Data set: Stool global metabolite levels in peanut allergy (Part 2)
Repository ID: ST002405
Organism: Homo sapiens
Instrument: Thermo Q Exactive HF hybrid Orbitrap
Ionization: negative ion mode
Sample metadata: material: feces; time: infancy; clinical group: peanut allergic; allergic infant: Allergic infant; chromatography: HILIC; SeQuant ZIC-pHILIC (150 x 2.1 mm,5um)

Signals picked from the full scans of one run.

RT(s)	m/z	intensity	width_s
454	181.0553	7.7e4	13
454	268.0824	7.3e4	16
454	325.1401	6.4e4	13
454	100.0518	5.0e4	10
454	447.1005	4.9e4	5
454	211.0718	4.7e4	20
454	114.9353	4.7e4	45
454	163.0490	4.5e4	11
454	94.0287	4.5e4	16
456	180.9927	3.6e5	16
456	189.5926	1.8e5	16
456	181.0974	1.3e5	16
456	344.1248	1.2e5	16
456	115.0755	1.2e5	8
456	378.1166	5.9e4	10
458	377.1565	2.3e5	23
458	239.0670	1.9e5	14
458	196.0470	1.8e5	18
458	225.0277	1.6e5	13
458	304.1223	1.6e5	18
458	332.0612	1.6e5	12
458	376.1126	1.5e5	12
458	236.0593	1.5e5	13
458	451.1832	1.4e5	10
458	162.0659	1.1e5	26
458	504.2191	1.0e5	13
458	227.0915	9.9e4	5
458	161.0084	9.3e4	18
458	197.0560	8.8e4	8
458	184.0607	8.7e4	21
458	244.0824	8.5e4	13
458	135.0442	6.8e4	5
459	157.1228	1.7e5	76
459	101.0235	1.2e5	8
459	116.0343	1.0e5	16
459	288.0722	9.6e4	15
459	86.3686	6.3e4	11
461	128.0874	3.0e5	18
461	137.5497	2.8e5	15
461	143.1070	2.5e5	15
461	128.0174	2.4e5	9
461	101.0598	2.4e5	20
461	128.0513	1.9e5	15
461	121.0285	1.9e5	13
461	309.0948	1.8e5	8
461	300.3471	1.7e5	17
461	225.1496	1.6e5	16
461	504.1580	1.4e5	12
461	258.0745	1.1e5	10
461	77.9477	5.7e4	6
461	344.1456	5.5e4	12
461	418.1359	5.2e4	9
461	271.0822	5.1e4	20
462	160.0609	3.5e5	31
462	169.0168	3.0e5	7
462	305.0665	2.0e5	15
462	337.1515	1.6e5	13
462	134.0480	1.4e5	20
462	257.0047	1.4e5	7
462	263.0408	1.3e5	9
462	257.1532	1.1e5	12
462	77.9460	6.4e4	12
462	375.1408	6.2e4	15
462	77.3055	4.7e4	20
462	77.2590	4.4e4	17
464	451.1567	3.2e5	12
464	373.1364	3.0e5	13
464	434.1295	2.2e5	9
464	374.1198	1.7e5	12
464	363.1405	6.8e4	15
464	107.8793	6.3e4	17
464	436.1455	6.1e4	15
464	283.0680	6.0e4	13
464	217.0825	5.7e4	20
464	103.9978	5.7e4	18
464	274.0566	5.5e4	7
464	327.0943	5.4e4	17
464	649.2950	5.4e4	12
464	345.1296	5.3e4	12
464	77.3473	4.6e4	15
466	215.0555	3.1e5	13
466	127.9827	2.5e5	17
466	119.0335	1.8e5	12
466	235.0818	1.8e5	15
466	426.1515	1.4e5	7
466	177.0761	1.4e5	13
466	289.0924	1.4e5	12
466	218.1028	1.4e5	12
466	127.9778	1.4e5	15
466	128.0522	1.3e5	12
466	305.1059	7.2e4	18
466	395.1314	6.3e4	15
466	389.0946	5.7e4	18
466	107.8747	5.4e4	10
466	77.7903	5.4e4	18
466	77.8242	4.9e4	15
466	223.0818	4.7e4	22
466	77.8123	4.4e4	20
468	131.0087	3.2e5	9
468	140.0536	2.9e5	12
468	333.1298	2.9e5	12
468	123.0441	2.4e5	8
468	349.1250	2.4e5	13
468	197.0675	2.0e5	23
468	185.0450	1.9e5	12
468	128.3515	1.7e5	13
468	427.1214	1.4e5	9
468	249.0613	1.3e5	13
468	438.1617	1.2e5	10
468	283.0930	1.2e5	9
468	77.9384	1.1e5	8
468	127.5839	8.9e4	13
468	86.3581	6.2e4	10
468	145.0133	5.4e4	13
468	77.1998	5.2e4	17
468	70.6929	4.9e4	8
468	77.2801	4.5e4	10
469	145.0493	2.0e5	10
469	345.1048	1.5e5	13
469	165.0409	1.4e5	19
469	127.7183	1.4e5	10
469	426.1250	1.3e5	11
469	117.0183	1.3e5	17
469	137.0237	8.7e4	19
469	128.0702	7.1e4	13
469	96.2215	5.0e4	8
471	314.0877	1.5e5	12
471	251.6135	1.5e5	20
471	373.1615	9.9e4	8
471	407.1674	5.4e4	19
472	131.0340	3.3e5	17
472	211.1083	3.0e5	17
472	166.0534	2.4e5	13
472	184.0971	1.2e5	12
472	300.0949	1.1e5	10
472	375.1296	8.8e4	17
472	156.0658	8.2e4	19
472	267.0836	7.0e4	10
472	96.9762	5.2e4	29
474	226.0564	2.9e5	20
474	121.0285	1.3e5	14
474	279.0721	1.3e5	15
474	202.0716	1.3e5	20
474	187.0605	1.1e5	7
474	267.0733	1.1e5	16
474	176.0560	9.5e4	16
474	290.0883	9.3e4	20
474	232.0822	6.3e4	7
474	162.0415	6.2e4	9
476	369.0858	2.2e5	16
476	325.1136	1.9e5	14
476	339.0931	1.8e5	27
476	162.0485	1.8e5	10
476	143.1070	1.4e5	19
476	191.0191	1.1e5	7
476	98.0236	1.0e5	14
476	199.0970	1.0e5	14
476	371.1192	9.3e4	10
476	333.0998	8.3e4	10
476	99.0440	8.3e4	22
476	146.0449	8.2e4	10
476	161.0818	7.6e4	12
476	277.0562	7.4e4	5
476	298.1120	7.0e4	17
476	126.0183	6.3e4	9
476	383.1574	5.7e4	15
476	167.0342	5.2e4	16
476	348.1484	5.1e4	16
476	372.1298	4.9e4	15
477	334.1191	3.7e5	14
477	424.1834	2.3e5	35
477	365.1353	1.7e5	16
477	289.0863	1.6e5	15
477	71.0126	1.6e5	17
477	503.2318	1.1e5	14
477	91.0389	9.6e4	14
477	368.1559	9.6e4	12
477	95.9791	8.1e4	32
477	223.0830	7.0e4	12
477	157.0614	6.7e4	9
477	303.1195	5.7e4	10
477	230.0796	5.5e4	14
477	351.1406	5.5e4	12
477	76.9689	5.3e4	7
479	145.0499	2.8e5	14
479	297.0828	2.6e5	22
479	277.0928	1.8e5	25
479	247.0436	9.7e4	14
479	185.0426	9.6e4	14
479	191.0557	7.9e4	25
479	171.1381	7.6e4	17
479	187.0610	7.2e4	7
479	461.1513	6.8e4	12
479	130.0601	6.4e4	12
479	168.0657	6.1e4	9
479	190.0715	6.0e4	12
479	298.1291	5.2e4	9
479	122.0239	5.1e4	24
479	392.1370	4.5e4	9
481	337.1309	2.8e5	14
481	131.0898	2.6e5	14
481	308.0988	2.2e5	12
481	159.0657	2.1e5	20
481	101.0598	1.9e5	31
481	157.1230	1.5e5	19
481	115.0756	1.5e5	11
481	162.5676	1.5e5	17
481	163.5557	1.4e5	16
481	152.0346	1.4e5	11
481	442.1933	1.2e5	11
481	188.0923	1.1e5	16
481	173.0923	1.0e5	19
481	181.0711	9.6e4	15
481	248.0775	8.3e4	15
481	130.1131	8.1e4	15
481	207.0872	8.0e4	9
481	157.0612	7.5e4	5
481	142.0501	7.1e4	19
481	235.1700	6.7e4	22
481	126.9042	6.6e4	9
481	275.0776	6.5e4	20
481	144.0660	6.0e4	12
481	285.1093	5.8e4	11
481	115.0391	5.8e4	59
481	349.1128	5.3e4	16
481	274.0934	5.3e4	16
481	116.9277	5.2e4	14
481	158.0451	4.6e4	9
481	261.0880	4.5e4	11
481	462.2100	4.4e4	14
483	178.0716	3.6e5	17
483	126.0190	2.2e5	9
483	93.0335	1.9e5	39
483	176.0380	1.1e5	14
483	204.0509	9.9e4	19
483	321.1300	9.8e4	19
483	181.0864	9.6e4	17
483	90.9704	8.8e4	9
483	113.0236	8.1e4	14
483	194.0567	7.9e4	16
483	159.0294	7.4e4	22
483	336.1348	7.2e4	12
483	146.0468	7.1e4	23
483	192.0331	5.3e4	14
483	451.1454	5.3e4	14
483	289.1655	4.8e4	7
483	123.9014	4.8e4	8
483	217.1190	4.6e4	11
485	120.0495	3.8e5	14
485	111.0191	3.6e5	23
485	96.9687	7.7e4	68
485	130.0591	6.7e4	15
485	102.0549	6.6e4	5
485	144.0741	5.9e4	9
486	116.0708	2.7e5	22
486	130.0501	2.6e5	24
486	341.1090	2.4e5	12
486	128.0603	2.1e5	8
486	176.0016	1.8e5	15
486	145.0500	1.8e5	21
486	127.0393	1.0e5	14
486	293.1029	9.0e4	15
486	243.0621	7.6e4	18
486	439.1721	7.0e4	18
486	151.0394	6.4e4	24
486	187.0661	5.6e4	11
486	138.0187	4.8e4	15
486	197.1179	4.6e4	19
486	114.0551	4.6e4	27
488	189.0862	3.6e5	11
488	206.0487	1.5e5	17
488	98.0238	1.1e5	8
488	139.0507	1.0e5	8
488	256.0133	7.3e4	13
488	120.5512	6.0e4	19
488	141.0186	5.5e4	17
489	146.0452	3.3e5	11
489	353.1088	2.6e5	11
489	230.1030	2.4e5	17
489	181.0503	1.3e5	18
489	128.0457	9.0e4	8
489	115.0393	8.4e4	16
489	268.0648	7.0e4	14
489	267.0987	7.0e4	25
489	273.0882	6.7e4	11
489	137.0347	6.0e4	13
489	320.0655	5.8e4	13
489	135.0443	5.3e4	16
489	120.0374	5.0e4	9
489	334.0778	4.9e4	6
489	281.1143	4.5e4	6
491	166.0535	2.8e5	28
491	287.1249	2.6e5	16
491	361.0946	1.5e5	13
491	396.1120	1.2e5	26
491	288.1089	1.1e5	17
491	186.5639	1.1e5	17
491	90.9701	9.9e4	14
491	286.1042	6.5e4	19
491	138.0190	6.4e4	10
491	375.1405	4.8e4	18
493	256.0938	3.0e5	14
493	244.0283	2.1e5	15
493	205.0348	1.5e5	32
493	143.1072	1.5e5	28
493	286.0930	1.3e5	41
493	374.1357	9.0e4	14
493	103.0392	8.1e4	34
493	95.9793	6.5e4	46
493	137.0350	6.5e4	14
493	336.0841	5.0e4	13
493	200.0382	4.8e4	13
493	129.0549	4.8e4	13
493	217.0347	4.7e4	18
493	387.0739	4.7e4	8
493	287.0385	4.5e4	16
494	102.0550	2.7e5	14
494	216.0986	2.1e5	14
494	455.1041	1.8e5	11
494	238.0354	7.2e4	14
494	211.0720	5.7e4	26
494	288.0807	5.0e4	22
494	264.9799	4.8e4	13
496	174.0165	2.2e5	16
496	259.0722	1.0e5	17
496	182.0565	1.0e5	18
496	91.0389	8.9e4	24
496	124.9906	6.9e4	11
496	207.0875	6.7e4	14
496	189.6586	6.2e4	14
496	188.4245	5.4e4	16
496	96.9763	4.8e4	11
496	265.1357	4.7e4	13
496	144.0741	4.6e4	57
496	93.0002	4.5e4	16
498	129.0186	2.3e5	16
498	151.0254	1.8e5	5
498	98.0239	6.4e4	41
498	288.9655	6.1e4	13
498	319.1146	5.2e4	16
498	89.0386	4.8e4	18
499	369.1035	3.4e5	13
499	375.0693	2.1e5	13
499	117.0185	7.0e4	17
499	235.0644	6.4e4	16
499	184.9771	4.5e4	8
501	287.0772	3.8e5	19
501	275.0885	3.0e5	21
501	201.1240	1.5e5	18
501	345.0936	1.4e5	13
501	259.1299	1.0e5	31
501	214.0830	9.7e4	22
501	351.0566	8.4e4	11
501	292.1400	7.0e4	24
501	330.1668	5.2e4	33
501	239.0596	4.9e4	18
501	225.0640	4.9e4	16
501	182.0457	4.8e4	6
501	151.0393	4.8e4	46
501	217.0713	4.7e4	39
501	183.0403	4.4e4	13
501	291.0725	4.4e4	30
502	307.1034	2.7e5	50
502	389.1565	1.9e5	21
502	179.0114	1.3e5	8
502	109.0398	1.2e5	12
502	235.0722	8.1e4	24
502	228.0986	8.0e4	27
502	217.1078	7.8e4	16
502	219.0506	7.1e4	16
502	197.0813	7.0e4	19
502	211.5879	5.9e4	13
502	184.9757	5.2e4	13
502	357.1036	4.9e4	13
502	207.0033	4.8e4	14
502	90.0269	4.8e4	16
504	325.1140	2.1e5	19
504	341.0753	9.8e4	11
504	183.0520	8.0e4	25
504	422.1777	6.1e4	24
505	174.0768	3.1e5	13
505	137.5500	2.9e5	11
505	131.0342	2.0e5	20
505	335.1097	1.6e5	11
505	311.0998	1.4e5	11
505	115.0756	1.1e5	32
505	177.0278	8.5e4	14
505	185.0450	7.8e4	20
505	342.1305	7.4e4	19
505	156.0428	7.1e4	14
505	218.0413	6.3e4	14
505	99.0443	6.1e4	9
505	222.0630	4.5e4	12
505	335.0621	4.4e4	22
507	175.0245	3.2e5	14
507	99.0078	2.6e5	25
507	260.0775	2.5e5	19
507	155.0810	1.9e5	16
507	236.0787	1.4e5	16
507	304.1036	7.3e4	26
